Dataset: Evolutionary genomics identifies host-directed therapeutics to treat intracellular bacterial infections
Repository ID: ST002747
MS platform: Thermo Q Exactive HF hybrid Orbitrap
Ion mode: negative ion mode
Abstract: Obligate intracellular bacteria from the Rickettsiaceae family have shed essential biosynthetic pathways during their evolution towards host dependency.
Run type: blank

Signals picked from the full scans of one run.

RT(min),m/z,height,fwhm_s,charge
1.38,245.1031,1.2e5,2,-
1.38,195.0335,1.0e5,2,-
1.38,349.0126,1.0e5,2,-
1.38,286.9960,9.9e4,4,-
1.38,254.9897,9.6e4,2,-
1.38,381.0192,9.3e4,3,-
1.38,271.1187,8.6e4,3,-
1.38,355.1951,8.3e4,1,-
1.38,305.0059,8.0e4,2,-
1.38,367.0032,7.7e4,5,-
1.38,301.0116,7.7e4,4,-
1.38,203.0924,7.4e4,4,-
1.38,239.1288,7.1e4,4,-
1.38,317.0059,7.0e4,4,-
1.38,231.1238,6.8e4,2,-
1.38,413.0251,6.7e4,4,-
1.38,334.9970,6.4e4,4,-
1.38,315.1449,5.9e4,2,-
1.38,329.1604,5.8e4,2,-
1.38,285.1342,5.8e4,2,-
1.38,229.0727,5.5e4,6,-
1.38,433.0117,5.3e4,4,-
1.38,185.0277,7.0e5,2,-
1.38,185.0818,5.8e5,2,-
1.38,159.0074,5.2e5,2,-
1.38,197.0489,4.0e5,2,-
1.38,124.9913,4.0e5,1,-
1.38,199.0069,3.8e5,1,-
1.38,71.0138,3.7e5,2,-
1.38,227.1288,3.7e5,2,-
1.38,249.1530,2.9e5,2,-
1.38,247.1186,2.9e5,2,-
1.38,261.1342,2.9e5,2,-
1.38,203.1288,2.4e5,2,-
1.38,142.9960,2.3e5,2,-
1.38,155.0713,2.2e5,2,-
1.38,225.0077,1.9e5,2,-
1.38,208.1013,1.9e5,2,-
1.38,197.0819,1.8e5,2,-
1.38,217.1444,1.7e5,2,-
1.38,253.0751,1.6e5,2,-
1.38,259.1550,1.1e5,2,-
1.38,255.0895,1.1e5,3,-
1.38,449.0068,1.1e5,3,-
1.38,251.0591,1.0e5,2,-
1.38,245.1392,1.0e5,2,-
1.38,217.1081,9.8e4,4,-
1.38,199.0611,9.6e4,2,-
1.38,225.0802,9.6e4,2,-
1.38,183.0331,9.4e4,2,-
1.38,431.0149,9.4e4,2,-
1.38,200.9982,9.0e4,6,-
1.38,273.0980,8.8e4,2,-
1.38,118.9925,7.8e4,6,-
1.38,463.0224,7.7e4,3,-
1.38,275.1501,7.7e4,2,-
1.38,336.9928,7.6e4,5,-
1.38,233.1030,7.4e4,2,-
1.38,211.0975,7.3e4,2,-
1.38,351.0085,7.1e4,8,-
1.38,304.9868,6.6e4,5,-
1.38,382.9970,6.4e4,3,-
1.38,299.0155,5.8e4,4,-
1.38,384.9940,5.5e4,5,-
1.38,269.0054,5.5e4,3,-
1.38,347.1710,5.3e4,2,-
1.38,411.0088,5.2e4,3,-
1.38,131.0348,5.1e4,5,-
1.39,332.1740,6.1e5,2,2
1.39,172.0978,5.3e5,2,-
1.39,325.1661,3.1e5,2,-
1.39,141.0168,2.9e5,2,-
1.39,95.0251,2.8e5,2,-
1.39,382.0088,2.7e5,2,1
1.39,169.9752,2.5e5,2,-
1.39,316.9422,1.5e5,1,-
1.39,665.3558,1.4e5,2,-
1.39,325.9636,1.4e5,1,-
1.39,360.8810,1.2e5,10,-
1.39,352.9424,1.1e5,2,-
1.39,495.0283,9.0e4,2,-
1.39,63.9612,8.6e4,2,-
1.39,417.0004,8.5e4,2,-
1.39,283.1192,7.8e4,2,-
1.39,399.0094,7.5e4,5,-
1.39,481.0130,7.0e4,3,-
1.39,445.0315,6.0e4,3,-
1.39,475.8086,5.8e4,6,-
1.39,415.0036,5.7e4,4,-
1.39,311.1498,5.4e4,3,-
1.39,361.0112,5.3e4,7,-
1.40,63.9624,3.3e5,2,-
1.40,116.0537,2.8e5,2,-
1.40,363.8760,2.1e5,13,-
1.40,804.5763,5.6e4,2,-
1.40,114.0195,5.4e4,29,-
1.40,236.9991,5.3e4,3,-
1.40,325.0089,8.6e4,3,-
1.40,211.0277,7.8e4,3,-
1.40,308.0179,6.9e4,2,-
1.40,335.0365,5.4e4,3,-
1.41,248.0800,1.2e5,5,-
1.41,156.9964,9.7e4,3,-
1.41,190.9756,9.6e4,8,-
1.41,493.8193,9.0e4,3,1
1.41,195.9058,6.2e4,3,-
1.41,144.0453,5.2e4,3,-
1.42,241.8989,5.7e5,3,-
1.42,207.9185,5.2e5,5,-
1.42,224.9088,4.1e5,3,-
1.42,94.9950,3.7e5,25,-
1.42,447.1343,2.8e5,3,1
1.42,87.9253,2.1e5,12,-
1.42,168.8869,1.7e5,5,-
1.42,199.8867,1.5e5,6,-
1.42,326.8299,1.4e5,10,-
1.42,163.9287,1.1e5,6,-
1.42,190.8795,1.1e5,7,-
1.42,340.8540,9.6e4,5,-
1.42,482.7896,8.2e4,4,1
1.42,170.8839,6.3e4,2,-
1.42,190.9183,6.0e4,8,-
1.42,355.8496,5.3e4,3,-
1.42,292.8962,5.1e4,3,-
1.43,216.8769,5.6e5,5,-
1.43,192.9286,5.4e5,10,-
1.43,197.8897,5.0e5,5,-
1.43,334.8634,1.1e5,5,-
1.43,353.8488,1.1e5,5,-
1.43,103.9202,1.1e5,8,-
1.43,145.9416,1.1e5,9,-
1.43,212.8848,1.1e5,5,-
1.43,153.8999,1.1e5,5,-
1.43,122.8940,8.4e4,5,-
1.43,123.9019,8.3e4,5,-
1.43,335.8617,6.3e4,5,-
1.43,105.9358,6.0e4,6,-
1.43,209.9188,5.9e4,4,-
1.43,226.9092,5.3e4,3,-
1.43,386.8413,3.9e5,7,1
1.43,136.8630,3.3e5,15,-
1.43,126.8808,1.5e5,3,-
1.43,307.8560,1.0e5,5,-
1.43,308.8640,1.0e5,6,-
1.43,190.9789,9.4e4,3,-
1.43,89.9257,7.6e4,9,-
1.43,243.8990,7.3e4,3,-
1.43,113.0085,6.9e4,4,-
1.43,366.8572,6.7e4,8,-
1.43,138.8600,6.1e4,7,-
1.43,190.9386,6.0e4,5,-
1.43,403.8314,5.3e4,5,-
1.44,189.9315,2.7e5,10,1
1.44,98.0247,1.7e5,6,-
1.44,328.8286,6.2e4,8,-
1.45,180.9729,7.3e4,3,-
1.45,98.9068,7.0e4,7,-
1.45,214.0709,5.2e4,20,-
1.46,92.9199,7.0e4,22,-
1.46,140.9860,2.7e5,24,-
1.46,258.9158,1.7e5,21,-
1.46,388.8415,1.2e5,7,-
1.46,265.8772,1.2e5,6,-
1.46,321.8721,1.1e5,9,-
1.46,207.9310,1.1e5,28,-
1.46,92.9289,7.1e4,6,-
1.46,102.9335,5.4e4,7,-
1.46,90.0277,5.2e4,25,-
1.47,180.8996,5.8e5,21,-
1.47,240.9108,4.2e5,10,-
1.47,349.8671,2.4e5,19,-
1.47,90.9875,2.2e5,9,-
1.47,376.8124,1.4e5,9,-
1.47,148.9187,1.3e5,9,-
1.47,340.8359,1.2e5,9,-
1.47,138.9067,8.7e4,21,-
1.47,378.8108,8.1e4,8,-
1.47,364.8729,7.1e4,6,-
1.47,330.8071,6.9e4,7,-
1.47,230.8820,6.3e4,8,-
1.47,390.8374,4.9e4,5,-
1.48,170.8707,3.5e5,18,-
1.48,136.9097,2.5e5,21,-
1.48,172.8677,2.1e5,18,-
1.48,126.8809,2.0e5,16,-
1.48,128.8780,1.3e5,16,-
1.48,203.9367,5.9e4,22,-
1.48,248.8870,5.1e4,18,-
1.48,124.0403,6.0e4,13,-
1.49,182.8964,1.9e5,21,-
1.49,238.8582,1.2e5,8,-
1.50,196.9104,1.4e5,6,-
1.50,163.8394,6.4e4,11,-
1.51,240.8552,6.6e4,12,-
1.52,165.0225,8.9e4,14,-
1.52,331.8069,6.3e4,18,-
1.53,117.0556,6.6e5,7,-
1.53,83.0363,3.6e5,5,-
1.53,250.1296,1.3e5,5,-
1.54,204.1240,2.3e5,6,1
